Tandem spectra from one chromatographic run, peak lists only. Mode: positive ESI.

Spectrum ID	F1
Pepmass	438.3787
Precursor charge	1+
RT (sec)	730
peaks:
45.033, 38;
57.074, 16;
80.952, 6;
89.063, 100;
109.064, 34;
118.093, 6;
133.087, 27;
254.821, 10;
294.957, 10;
295.147, 9;
325.827, 11;
357.315, 20;
361.440, 12;
397.163, 6

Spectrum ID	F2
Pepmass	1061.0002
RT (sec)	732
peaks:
158.849, 22;
245.230, 21;
353.329, 14;
367.339, 32;
416.705, 11;
499.448, 39;
528.790, 15;
577.560, 23;
705.639, 100;
706.997, 17;
708.106, 28;
751.288, 17;
806.414, 14;
1052.015, 16

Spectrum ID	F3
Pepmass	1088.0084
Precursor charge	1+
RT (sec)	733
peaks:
45.045, 100;
240.258, 4;
243.072, 10;
246.861, 25;
346.110, 3;
367.319, 8;
388.714, 3;
395.097, 6;
570.116, 3;
581.257, 4;
686.921, 6;
776.548, 3;
883.761, 5;
999.388, 4

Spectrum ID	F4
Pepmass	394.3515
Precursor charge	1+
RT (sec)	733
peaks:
45.036, 100;
49.895, 8;
82.968, 8;
89.060, 66;
90.973, 12;
107.015, 9;
107.035, 7;
133.084, 32;
133.118, 10;
134.093, 12;
134.112, 7;
195.122, 13;
249.072, 4;
287.835, 8

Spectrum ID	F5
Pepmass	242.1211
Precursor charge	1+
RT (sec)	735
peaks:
40.031, 12;
52.945, 56;
62.993, 9;
77.032, 21;
77.061, 6;
78.033, 25;
87.000, 15;
92.049, 18;
93.059, 15;
106.063, 100;
166.027, 45;
168.059, 20;
212.017, 8;
242.118, 59

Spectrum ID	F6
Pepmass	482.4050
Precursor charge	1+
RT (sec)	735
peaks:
45.037, 78;
75.932, 5;
89.060, 100;
107.055, 32;
124.117, 12;
248.762, 6;
265.014, 8;
271.235, 26;
272.707, 16;
285.248, 5;
352.373, 10;
368.806, 5;
460.434, 6;
468.344, 4

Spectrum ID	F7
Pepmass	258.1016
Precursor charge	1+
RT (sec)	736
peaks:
67.039, 23;
72.023, 4;
77.038, 12;
92.047, 5;
93.056, 40;
103.050, 12;
106.069, 100;
107.063, 16;
126.103, 4;
132.910, 4;
135.022, 7;
194.041, 9

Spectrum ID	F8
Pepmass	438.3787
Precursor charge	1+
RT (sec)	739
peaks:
43.016, 40;
45.034, 100;
89.065, 48;
111.060, 19;
133.084, 21;
151.102, 58;
151.161, 8;
213.938, 8;
239.147, 46;
244.839, 10;
260.122, 8;
315.234, 8;
339.963, 10;
415.983, 6

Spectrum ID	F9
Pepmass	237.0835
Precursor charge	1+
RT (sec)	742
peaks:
43.055, 99;
88.936, 50;
108.861, 8;
110.147, 13;
114.952, 13;
116.963, 100;
118.960, 9;
136.049, 13;
177.208, 9;
199.016, 9

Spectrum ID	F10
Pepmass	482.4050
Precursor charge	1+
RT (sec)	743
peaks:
45.034, 5;
80.943, 14;
89.060, 100;
89.109, 3;
90.978, 21;
211.189, 5;
247.977, 7;
255.807, 3;
333.064, 3;
362.283, 3;
368.442, 3;
393.280, 3;
422.369, 10;
457.751, 3

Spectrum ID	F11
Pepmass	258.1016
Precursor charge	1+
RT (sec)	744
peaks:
65.041, 10;
93.056, 44;
93.103, 2;
106.064, 100;
128.058, 10;
131.842, 2;
133.016, 14;
150.960, 6;
197.917, 3;
198.912, 8

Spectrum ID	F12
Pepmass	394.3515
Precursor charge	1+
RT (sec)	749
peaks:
45.033, 100;
45.056, 11;
93.859, 9;
97.994, 9;
129.995, 18;
134.091, 82;
138.090, 48;
161.049, 13;
202.100, 59;
263.153, 10;
264.067, 32;
308.293, 17;
321.206, 28;
374.686, 10

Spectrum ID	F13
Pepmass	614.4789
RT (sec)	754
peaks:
89.060, 100;
98.918, 14;
133.087, 50;
177.120, 14;
216.913, 10;
292.862, 6;
298.087, 31;
309.194, 13;
387.034, 9;
415.257, 43;
452.176, 8;
554.363, 21;
572.354, 18;
583.881, 8

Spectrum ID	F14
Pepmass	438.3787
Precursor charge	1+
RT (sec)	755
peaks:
45.034, 100;
45.067, 5;
71.084, 34;
89.058, 75;
89.083, 6;
133.082, 37;
162.079, 6;
241.197, 14;
273.183, 23;
310.880, 21;
340.154, 12;
382.194, 6;
382.892, 7;
420.222, 9

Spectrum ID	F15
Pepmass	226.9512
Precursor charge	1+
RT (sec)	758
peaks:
42.054, 6;
46.989, 24;
52.934, 6;
92.053, 23;
97.999, 6;
104.008, 6;
104.995, 13;
106.065, 100;
106.102, 9;
138.862, 24;
159.849, 7

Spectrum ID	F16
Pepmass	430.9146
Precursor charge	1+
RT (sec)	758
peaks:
86.043, 7;
90.977, 100;
93.068, 7;
125.069, 26;
155.079, 6;
158.959, 37;
188.140, 9;
206.954, 7;
299.117, 7;
304.796, 12;
322.784, 7;
368.255, 9;
395.184, 52;
419.752, 8

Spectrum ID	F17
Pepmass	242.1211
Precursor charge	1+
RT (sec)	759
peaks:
62.929, 10;
62.948, 8;
93.067, 48;
105.089, 4;
106.068, 100;
107.868, 4;
150.041, 30;
164.074, 4;
201.961, 5

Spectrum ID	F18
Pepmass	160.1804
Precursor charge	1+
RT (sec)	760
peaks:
50.061, 4;
52.517, 7;
59.176, 8;
62.599, 100;
63.837, 4;
71.198, 5;
72.079, 75;
75.536, 5;
80.570, 4;
87.676, 5;
93.214, 5

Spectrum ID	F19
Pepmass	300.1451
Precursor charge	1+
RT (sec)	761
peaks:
45.031, 25;
93.052, 16;
94.021, 4;
106.067, 100;
108.978, 15;
119.003, 4;
129.824, 5;
145.133, 4;
147.030, 4;
168.996, 6;
212.043, 4;
216.931, 10;
257.058, 6;
300.143, 25

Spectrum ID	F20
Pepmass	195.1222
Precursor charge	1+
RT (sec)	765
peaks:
42.727, 7;
45.245, 14;
49.542, 13;
70.816, 5;
105.035, 100;
111.363, 7;
119.726, 11;
149.471, 5;
159.973, 6

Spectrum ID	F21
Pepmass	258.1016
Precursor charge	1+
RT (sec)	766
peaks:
55.057, 31;
55.084, 3;
73.943, 2;
90.031, 2;
93.060, 6;
93.120, 2;
106.063, 100;
106.120, 4;
113.036, 2;
117.850, 2;
143.025, 4;
194.041, 10;
243.179, 2

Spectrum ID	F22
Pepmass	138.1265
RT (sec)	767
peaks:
67.045, 100;
82.059, 23;
107.922, 5;
109.086, 83;
110.842, 26;
118.937, 5

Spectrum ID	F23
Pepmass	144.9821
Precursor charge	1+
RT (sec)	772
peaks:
41.909, 3;
43.019, 53;
44.018, 25;
44.998, 3;
50.988, 2;
54.908, 3;
62.928, 100;
94.110, 4;
106.952, 4;
110.848, 2;
137.831, 3

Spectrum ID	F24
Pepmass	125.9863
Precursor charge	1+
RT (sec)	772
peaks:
42.005, 18;
42.034, 100;
43.021, 5;
78.023, 4

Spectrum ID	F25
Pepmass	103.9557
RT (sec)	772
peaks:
51.023, 100;
51.062, 11;
62.930, 32;
95.115, 5

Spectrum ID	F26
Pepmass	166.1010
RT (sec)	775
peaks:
71.455, 98;
88.901, 97;
115.005, 97;
148.293, 100

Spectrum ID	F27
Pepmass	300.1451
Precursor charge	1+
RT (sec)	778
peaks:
45.031, 26;
45.051, 5;
81.056, 3;
93.058, 24;
104.937, 5;
106.063, 100;
106.142, 10;
195.026, 3;
209.117, 3;
229.920, 5;
239.298, 8;
262.065, 4;
291.690, 11;
300.142, 20

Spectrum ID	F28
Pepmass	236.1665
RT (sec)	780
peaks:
41.032, 21;
41.386, 35;
55.270, 28;
75.158, 17;
75.357, 17;
85.850, 100;
151.691, 28;
208.495, 39;
222.250, 42

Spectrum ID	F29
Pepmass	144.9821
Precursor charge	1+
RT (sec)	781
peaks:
41.209, 18;
62.930, 100;
62.966, 9;
88.993, 4;
115.422, 4;
117.382, 3;
128.461, 3

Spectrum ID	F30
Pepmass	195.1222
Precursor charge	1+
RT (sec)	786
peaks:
45.035, 100;
96.986, 10;
128.103, 5;
136.909, 7

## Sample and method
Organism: Mus musculus
Preparation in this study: Plasma lipidomics by CSH column LC-QTOF (Agilent 6530B), positive mode, MS/MS of pooled samples.
Strain: NOD
Method: CSH lipidomics, positive mode, MS/MS, Agilent 6530B QTOF
Material: plasma
Health: non-diabetic
Dataset: Metabolomics Workbench ST000075 - GNPS - Combined Metabolomics and Lipidomics of Type 1 Diabetes (QTOF)
